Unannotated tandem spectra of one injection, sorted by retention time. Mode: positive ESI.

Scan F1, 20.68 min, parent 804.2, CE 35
- 347.1 1000
- 332.1 146
- 389.1 131
- 479.1 122
- 641.0 71
- 509.0 70
- 670.8 64

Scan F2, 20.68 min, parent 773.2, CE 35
- 317.1 1000
- 479.0 102
- 640.9 85
- 611.0 83
- 302.2 77
- 285.3 69
- 449.3 67
- 654.0 66
- 760.2 59
- 756.7 58
- 713.5 56
- 754.2 45
- 359.1 42

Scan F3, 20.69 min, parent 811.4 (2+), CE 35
- 737.0 1000
- 680.0 843
- 736.3 485
- 680.9 243
- 666.4 218
- 722.7 218
- 788.0 209
- 1164.4 200
- 1165.5 188
- 1222.5 155
- 728.1 131
- 1066.4 115
- 665.7 106
- 1221.5 106
- 1065.4 92
- 1166.4 85
- 793.7 84
- 994.4 66
- 723.5 58
- 737.9 48
- 995.4 47
- 788.8 46

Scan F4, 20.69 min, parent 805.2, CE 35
- 347.1 1000
- 348.1 873
- 349.1 679
- 390.2 472
- 787.1 340
- 757.9 336
- 785.8 333
- 766.7 279
- 606.3 273
- 774.6 215
- 391.1 214
- 681.2 203
- 633.0 187
- 781.0 181
- 334.2 158
- 730.3 151
- 642.8 149
- 767.5 127
- 332.3 126
- 761.3 124
- 479.1 121
- 522.9 114

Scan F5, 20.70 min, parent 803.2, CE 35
- 347.0 1000
- 389.1 234
- 479.1 197
- 332.1 130
- 641.1 86
- 491.2 58
- 508.7 54
- 670.8 51

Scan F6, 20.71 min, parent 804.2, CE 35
- 347.0 1000
- 332.1 127
- 389.1 87
- 508.9 75
- 479.1 72
- 670.8 68
- 348.1 58
- 640.9 52

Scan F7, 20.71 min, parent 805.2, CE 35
- 643.1 1000
- 347.2 766
- 785.9 759
- 348.3 578
- 349.2 412
- 391.2 395
- 480.9 367
- 739.1 345
- 676.2 340
- 782.4 307
- 490.1 294
- 529.5 250
- 510.1 224
- 670.5 203
- 592.4 192
- 317.2 190
- 575.4 177
- 340.2 151
- 332.2 139
- 492.9 127
- 561.4 121
- 474.6 104

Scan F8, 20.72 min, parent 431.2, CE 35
- 416.1 1000
- 413.0 159
- 389.2 125
- 347.5 106
- 331.2 105
- 401.3 104
- 349.8 96
- 373.1 91
- 386.0 84
- 374.4 73
- 250.3 55
- 417.4 55
- 400.2 43

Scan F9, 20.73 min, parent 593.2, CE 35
- 381.2 1000
- 575.1 961
- 567.6 358
- 327.0 302
- 345.2 268
- 431.5 244
- 577.6 223
- 577.0 199
- 496.3 195
- 395.3 157
- 568.7 143
- 263.2 136
- 563.3 115
- 297.6 105
- 379.3 73
- 251.0 72
- 382.3 64
- 560.3 58
- 536.7 57
- 421.0 56
- 326.0 56
- 233.0 44

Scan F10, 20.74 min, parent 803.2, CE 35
- 347.0 1000
- 479.1 284
- 389.2 209
- 332.1 158
- 509.0 89
- 641.0 88
- 671.0 46
- 331.2 43

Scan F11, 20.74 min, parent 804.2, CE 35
- 347.1 1000
- 332.1 128
- 670.7 72
- 479.0 69
- 508.9 68
- 389.1 68
- 348.2 54

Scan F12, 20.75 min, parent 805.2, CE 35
- 348.1 1000
- 788.7 511
- 673.4 510
- 479.0 365
- 643.0 315
- 332.1 310
- 349.0 304
- 389.9 245
- 347.1 238
- 371.2 232
- 642.1 227
- 319.6 149
- 463.0 146
- 504.0 142
- 493.3 136
- 481.3 117
- 690.4 117
- 761.1 112
- 726.2 71
- 775.4 68
- 334.3 66
- 328.4 60

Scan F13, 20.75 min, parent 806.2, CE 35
- 348.1 1000
- 347.1 784
- 348.9 603
- 787.9 564
- 680.8 489
- 482.0 420
- 614.0 369
- 757.3 305
- 730.5 289
- 332.4 248
- 349.9 219
- 596.7 218
- 749.7 210
- 390.0 199
- 449.4 198
- 481.1 197
- 761.0 189
- 717.2 187
- 750.3 184
- 492.1 178
- 708.2 177
- 774.1 174

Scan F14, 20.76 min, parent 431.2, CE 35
- 416.1 1000
- 269.2 177
- 377.1 151
- 287.2 135
- 389.0 127
- 373.0 111
- 413.4 81
- 241.4 58
- 390.6 52
- 364.6 47
- 159.1 46
- 342.9 45
- 345.9 42
- 403.3 40

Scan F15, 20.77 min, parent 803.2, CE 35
- 347.1 1000
- 389.2 316
- 479.2 295
- 509.1 110
- 332.1 101
- 671.0 65
- 640.8 62

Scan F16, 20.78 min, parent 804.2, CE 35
- 347.1 1000
- 332.1 139
- 670.8 78
- 479.1 75
- 389.1 74
- 508.9 63
- 640.9 47

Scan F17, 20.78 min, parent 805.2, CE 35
- 348.1 1000
- 347.2 669
- 349.2 367
- 775.7 284
- 711.8 221
- 481.2 118
- 480.4 114
- 332.4 112
- 643.1 109
- 787.2 105
- 389.1 103
- 511.2 102
- 391.3 91
- 671.8 86
- 672.7 82
- 721.9 78
- 674.2 75
- 743.5 64
- 744.9 61
- 493.4 57
- 478.9 55
- 770.5 54

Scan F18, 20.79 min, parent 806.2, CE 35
- 644.1 1000
- 349.1 420
- 334.0 261
- 605.1 245
- 774.5 241
- 485.1 239
- 620.4 224
- 616.5 213
- 371.2 192
- 626.2 191
- 390.3 185
- 765.1 180
- 696.6 177
- 788.3 177
- 736.4 144
- 347.3 140
- 510.1 134
- 482.1 129
- 787.1 124
- 738.4 118
- 754.4 115
- 497.3 114

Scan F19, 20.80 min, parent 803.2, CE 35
- 347.1 1000
- 389.1 135
- 332.1 103
- 479.1 88
- 508.9 80
- 670.9 58
- 640.9 56
- 331.3 45
- 491.1 45

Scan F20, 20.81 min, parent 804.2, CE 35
- 347.1 1000
- 348.2 278
- 479.1 230
- 332.0 148
- 389.1 136
- 671.0 108
- 729.2 106
- 672.9 105
- 640.9 52
- 671.8 50
- 491.0 47
- 509.0 46
- 390.2 44
- 780.9 41
- 730.2 41
- 333.2 41
- 642.1 41

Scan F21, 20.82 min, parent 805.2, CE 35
- 348.2 1000
- 347.3 895
- 730.3 661
- 673.5 595
- 787.1 570
- 349.1 564
- 790.2 528
- 522.2 399
- 390.2 364
- 684.1 356
- 642.1 353
- 754.2 196
- 689.9 187
- 781.7 162
- 361.8 151
- 535.2 148
- 727.6 134
- 596.7 131
- 700.3 125
- 479.0 116
- 634.4 112
- 674.2 109

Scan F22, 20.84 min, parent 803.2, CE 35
- 347.0 1000
- 332.1 178
- 389.1 82
- 479.0 70
- 670.7 54
- 508.9 52

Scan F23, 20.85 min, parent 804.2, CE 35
- 729.6 1000
- 347.0 923
- 348.1 806
- 672.8 671
- 713.5 280
- 785.8 263
- 695.9 249
- 746.7 231
- 787.9 191
- 674.6 187
- 614.8 175
- 780.8 165
- 757.4 164
- 389.0 157
- 332.3 153
- 390.3 148
- 658.8 145
- 509.2 135
- 333.3 119
- 492.4 118
- 716.1 116
- 649.9 99

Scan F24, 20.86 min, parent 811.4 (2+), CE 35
- 736.5 1000
- 680.4 395
- 679.7 301
- 666.1 245
- 1164.5 218
- 722.7 193
- 737.4 141
- 1165.5 132
- 1221.5 117
- 788.4 110
- 1065.4 108
- 787.7 78
- 793.1 73
- 1222.5 65
- 1066.4 56
- 994.4 50
- 1166.4 49
- 794.0 48
- 728.1 46
- 308.3 44
- 666.9 41

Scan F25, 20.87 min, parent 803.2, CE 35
- 347.1 1000
- 332.0 177
- 389.1 89
- 509.0 71
- 641.1 51
- 479.1 47

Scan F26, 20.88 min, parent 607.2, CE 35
- 395.2 1000
- 363.2 122
- 575.2 42

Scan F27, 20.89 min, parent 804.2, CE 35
- 348.2 1000
- 729.4 635
- 347.1 601
- 672.9 458
- 389.0 239
- 678.7 215
- 673.7 194
- 670.6 179
- 780.9 163
- 710.9 137
- 786.3 107
- 771.2 95
- 659.0 92
- 332.3 87
- 721.0 86
- 766.2 85
- 751.7 83
- 730.4 81
- 390.4 76
- 746.1 74
- 509.8 72
- 716.4 72

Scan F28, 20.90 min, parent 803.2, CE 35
- 347.1 1000
- 332.2 145
- 479.2 116
- 389.2 109
- 508.9 57
- 744.8 50
- 331.0 48
- 641.0 44
- 729.2 41

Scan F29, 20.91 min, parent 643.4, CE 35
- 625.1 1000
- 450.1 667
- 431.2 642
- 427.9 468
- 616.6 296
- 481.2 291
- 560.6 288
- 271.6 247
- 614.9 215
- 369.2 208
- 626.1 177
- 385.2 174
- 607.9 156
- 427.1 127
- 453.4 122
- 611.5 121
- 445.6 116
- 435.2 101
- 597.2 99
- 444.5 92
- 542.3 85
- 415.3 77

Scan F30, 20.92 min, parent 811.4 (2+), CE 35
- 736.5 1000
- 680.0 616
- 666.0 235
- 1164.4 190
- 788.1 169
- 1165.4 150
- 680.9 145
- 737.4 140
- 722.3 111
- 723.1 106
- 1221.5 102
- 1065.4 90
- 1222.5 87
- 793.1 80
- 1066.4 60
- 727.6 51
- 788.9 51
- 1166.5 46

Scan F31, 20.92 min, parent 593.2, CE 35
- 381.2 1000
- 574.6 278
- 473.2 246
- 532.8 193
- 349.2 169
- 514.7 156
- 531.4 122
- 446.4 91
- 527.3 72
- 396.0 71
- 578.3 67
- 382.1 66
- 533.6 62
- 525.4 62
- 178.3 60
- 421.0 60
- 309.2 59
- 395.3 57
- 445.2 56
- 563.2 54
- 461.5 53
- 427.2 51

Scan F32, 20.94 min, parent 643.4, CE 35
- 371.2 1000
- 625.5 969
- 613.8 883
- 582.5 866
- 430.1 724
- 615.4 669
- 585.0 655
- 481.2 566
- 554.3 507
- 367.1 446
- 307.1 417
- 463.4 326
- 514.3 306
- 466.8 297
- 431.3 285
- 353.4 285
- 599.0 263
- 379.1 257
- 553.4 237
- 193.1 237
- 533.3 224
- 596.5 219

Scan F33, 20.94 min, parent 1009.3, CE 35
- 332.1 1000
- 339.0 996
- 347.0 880
- 875.1 646
- 491.1 602
- 509.2 543
- 846.8 452
- 389.1 445
- 500.9 444
- 904.4 321
- 838.3 301
- 901.9 301
- 905.2 287
- 549.7 254
- 634.4 250
- 671.3 234
- 535.1 225
- 434.9 219
- 858.4 219
- 990.8 219
- 321.2 184
- 791.2 183

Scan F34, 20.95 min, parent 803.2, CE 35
- 347.1 1000
- 332.2 107
- 672.9 103
- 479.0 78
- 641.2 73
- 764.5 63
- 729.5 62
- 670.8 61
- 779.4 55
- 657.8 52
- 781.5 48
- 508.7 42

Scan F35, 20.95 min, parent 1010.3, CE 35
- 892.9 1000
- 951.5 517
- 723.3 496
- 389.9 344
- 332.2 341
- 655.6 259
- 347.3 255
- 348.3 211
- 646.2 208
- 645.0 139
- 765.2 131
- 491.1 131
- 436.1 125
- 938.8 121
- 896.2 116
- 501.1 102

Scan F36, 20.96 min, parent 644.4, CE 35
- 314.1 1000
- 626.2 408
- 458.1 386
- 578.2 304
- 482.1 267
- 330.2 257
- 543.2 246
- 598.3 240
- 186.2 236
- 316.1 228
- 432.0 214
- 608.1 207
- 627.0 197
- 513.5 186
- 440.3 181
- 536.2 171
- 523.4 171
- 413.3 154
- 521.1 141
- 313.1 118
- 468.0 63

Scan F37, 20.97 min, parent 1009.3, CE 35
- 347.0 1000
- 501.1 335
- 339.0 332
- 847.0 310
- 736.6 179
- 509.1 168
- 332.1 155
- 389.2 152
- 345.1 137
- 663.3 118
- 373.9 107
- 989.8 104
- 845.0 100
- 500.4 99
- 317.2 99
- 510.5 89
- 464.0 72
- 942.6 63
- 491.1 62
- 702.6 59
- 639.4 46
- 951.4 43

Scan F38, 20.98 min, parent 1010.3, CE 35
- 830.3 1000
- 974.0 729
- 977.1 673
- 347.4 659
- 500.7 581
- 501.4 564
- 857.3 534
- 882.6 523
- 878.4 522
- 848.1 512
- 841.4 444
- 332.4 409
- 728.4 405
- 389.2 343
- 978.2 342
- 764.1 339
- 929.0 210
- 348.2 207
- 650.3 191
- 524.4 186
- 785.2 181
- 339.2 165

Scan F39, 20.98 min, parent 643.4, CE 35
- 625.3 1000
- 432.2 615
- 575.4 549
- 578.9 467
- 467.0 416
- 630.5 315
- 363.0 307
- 612.4 298
- 618.3 286
- 431.1 275
- 626.6 228
- 216.1 206
- 611.3 188
- 540.6 187
- 371.1 178
- 373.1 140
- 545.7 93
- 339.0 93
- 284.3 83

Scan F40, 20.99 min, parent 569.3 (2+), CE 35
- 878.3 1000
- 765.3 838
- 260.0 531
- 519.3 426
- 373.2 353
- 618.4 275
- 961.3 271
- 551.7 260
- 619.4 213
- 444.3 195
- 520.2 163
- 879.4 128
- 243.1 121
- 531.9 111
- 602.2 101
- 747.4 100
- 522.7 73
- 494.9 69
- 426.2 67
- 766.4 65
- 177.3 57
- 503.9 54

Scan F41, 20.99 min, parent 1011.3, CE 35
- 985.9 1000
- 774.3 589
- 931.7 512
- 979.4 430
- 973.6 366
- 634.5 365
- 872.5 292
- 483.8 245
- 503.2 231
- 849.3 230
- 879.5 216
- 435.5 213
- 630.2 208
- 875.9 181
- 914.9 166
- 578.6 158
- 501.4 147
- 324.3 134
- 590.0 110
- 804.3 102
- 939.6 98
- 984.5 94

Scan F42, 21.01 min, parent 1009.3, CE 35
- 347.1 1000
- 389.2 260
- 508.9 259
- 501.0 258
- 339.1 254
- 331.9 192
- 982.9 151
- 846.9 120
- 987.4 109
- 321.1 90
- 749.6 75
- 356.1 74
- 902.5 60
- 346.1 59
- 685.1 59
- 976.2 55
- 695.2 48
- 732.7 48
- 952.8 48
- 713.3 47
- 455.5 45
- 854.4 45

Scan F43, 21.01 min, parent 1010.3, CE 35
- 986.3 1000
- 347.3 296
- 389.5 258
- 667.4 179
- 589.4 167
- 968.1 166
- 951.8 150
- 978.4 146
- 510.2 140
- 323.1 135
- 347.9 74
- 830.3 72
- 491.4 67
- 339.3 62
- 869.2 47

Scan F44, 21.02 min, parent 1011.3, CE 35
- 973.3 1000
- 585.8 657
- 938.3 608
- 926.2 592
- 993.2 542
- 500.6 516
- 978.6 470
- 678.1 280
- 835.8 266
- 855.5 260
- 430.8 258
- 685.2 188
- 901.8 184
- 943.2 157
- 768.2 155
- 711.5 141
- 983.9 121
- 347.0 117
- 445.2 110
- 849.3 106
- 701.6 104
- 758.4 89

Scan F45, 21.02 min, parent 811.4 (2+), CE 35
- 736.5 1000
- 680.0 723
- 666.0 262
- 1164.4 247
- 737.3 178
- 1165.4 171
- 788.0 168
- 680.9 152
- 1221.5 120
- 1065.4 111
- 723.0 104
- 722.3 95
- 793.5 82
- 1222.5 77
- 727.6 55
- 1066.4 55
- 994.3 51
- 1166.4 49
- 308.2 43

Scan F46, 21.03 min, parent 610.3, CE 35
- 448.2 1000
- 397.2 943
- 398.2 232
- 577.2 231
- 449.3 212
- 195.1 168
- 365.2 146
- 436.0 127
- 368.2 114
- 236.2 87
- 578.3 82
- 366.3 47

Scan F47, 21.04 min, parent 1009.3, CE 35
- 347.1 1000
- 982.1 444
- 339.2 432
- 986.2 345
- 971.3 322
- 972.9 303
- 992.4 288
- 954.3 279
- 991.0 258
- 846.9 251
- 891.9 217
- 332.3 201
- 837.4 181
- 927.6 139
- 991.7 134
- 701.4 118
- 728.1 108
- 412.9 107
- 289.1 106
- 600.0 103
- 972.2 103
- 359.2 103

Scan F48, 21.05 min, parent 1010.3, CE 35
- 977.9 1000
- 850.8 637
- 894.6 508
- 918.6 432
- 925.9 314
- 757.7 300
- 903.1 286
- 703.3 265
- 972.8 164
- 563.9 154
- 964.1 135
- 491.1 125
- 341.2 116
- 992.4 114
- 957.4 68
- 804.1 48

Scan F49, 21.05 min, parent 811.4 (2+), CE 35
- 736.6 1000
- 680.0 709
- 666.1 233
- 737.4 186
- 722.6 178
- 788.1 166
- 1164.4 165
- 1165.4 164
- 680.9 151
- 1222.4 107
- 793.6 98
- 1221.4 97
- 1065.4 80
- 1066.4 69
- 727.7 68
- 1166.5 49
- 792.9 43
- 723.4 43
- 1223.5 41

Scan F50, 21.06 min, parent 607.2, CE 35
- 395.2 1000
- 363.3 81
- 575.2 49

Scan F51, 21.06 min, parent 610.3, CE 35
- 448.1 1000
- 397.2 980
- 449.2 240
- 577.2 234
- 398.2 234
- 195.2 167
- 436.0 158
- 365.2 151
- 368.2 108
- 236.1 91
- 578.2 76
- 366.3 40

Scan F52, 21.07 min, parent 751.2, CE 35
- 559.0 1000
- 323.2 954
- 325.2 944
- 311.1 531
- 541.2 479
- 523.0 423
- 347.3 183
- 291.1 182
- 335.1 180
- 401.1 180
- 435.1 139
- 505.2 129
- 321.1 120
- 365.3 120
- 733.2 106
- 419.3 104
- 279.1 102
- 728.4 100
- 487.2 93
- 333.2 93
- 373.2 91
- 293.1 86

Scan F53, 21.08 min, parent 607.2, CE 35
- 395.2 1000
- 363.3 65

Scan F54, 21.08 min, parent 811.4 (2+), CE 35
- 736.6 1000
- 680.1 686
- 666.1 241
- 1164.5 175
- 737.5 173
- 681.0 164
- 1165.5 161
- 788.2 148
- 722.6 142
- 1221.5 108
- 1222.5 105
- 793.2 77
- 1066.3 67
- 1065.4 64
- 1166.5 56
- 667.0 53
- 994.4 47
- 308.3 44
- 727.6 40

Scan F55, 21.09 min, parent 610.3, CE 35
- 397.2 1000
- 448.1 962
- 449.2 242
- 577.2 223
- 398.2 219
- 195.1 189
- 436.1 139
- 365.2 135
- 368.1 117
- 236.2 83
- 578.2 76
- 366.3 57

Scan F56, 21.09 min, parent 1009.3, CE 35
- 927.2 1000
- 347.1 825
- 904.4 583
- 879.4 496
- 967.9 360
- 649.4 360
- 988.0 324
- 741.3 269
- 959.1 265
- 890.7 248
- 972.9 248
- 708.4 246
- 991.7 246
- 473.3 244
- 413.6 172
- 990.6 161
- 686.9 158
- 501.3 148
- 470.1 144
- 884.6 143
- 615.3 129
- 775.6 129

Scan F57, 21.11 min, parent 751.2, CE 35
- 559.1 1000
- 323.1 928
- 325.2 781
- 311.2 585
- 541.1 437
- 523.1 355
- 335.0 344
- 401.1 322
- 291.2 305
- 718.4 165
- 347.2 160
- 365.1 150
- 419.2 146
- 383.3 139
- 315.0 133
- 279.2 124
- 589.1 123
- 377.1 121
- 553.2 102
- 303.2 100
- 505.2 98
- 349.1 97

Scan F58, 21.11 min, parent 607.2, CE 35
- 395.2 1000
- 363.2 82
- 396.3 46

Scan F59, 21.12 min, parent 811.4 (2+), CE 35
- 736.6 1000
- 680.1 727
- 737.5 235
- 1165.5 180
- 1164.4 174
- 788.1 161
- 666.5 136
- 681.0 128
- 723.0 123
- 665.8 120
- 1222.5 112
- 1065.4 101
- 1221.4 87
- 722.4 77
- 1066.4 64
- 789.0 62
- 793.5 57
- 727.5 49
- 728.4 46

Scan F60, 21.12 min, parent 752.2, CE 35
- 560.0 1000
- 324.2 708
- 558.9 449
- 311.2 359
- 312.1 310
- 326.3 289
- 542.0 282
- 696.0 277
- 323.1 275
- 518.5 213
- 590.0 200
- 437.2 189
- 291.3 167
- 309.2 165
- 369.8 165
- 402.1 151
- 524.3 137
- 301.1 132
- 325.3 132
- 580.9 129
- 432.3 119
- 270.0 115

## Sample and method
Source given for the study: Spinacia oleracea
Instrument: LTQ-FT (Thermo Fisher Scientific)
Sample: tissue: leaf; cultivar: Kurohaminstarland; organism: Spinacia oleracea; treatment: UV cut film
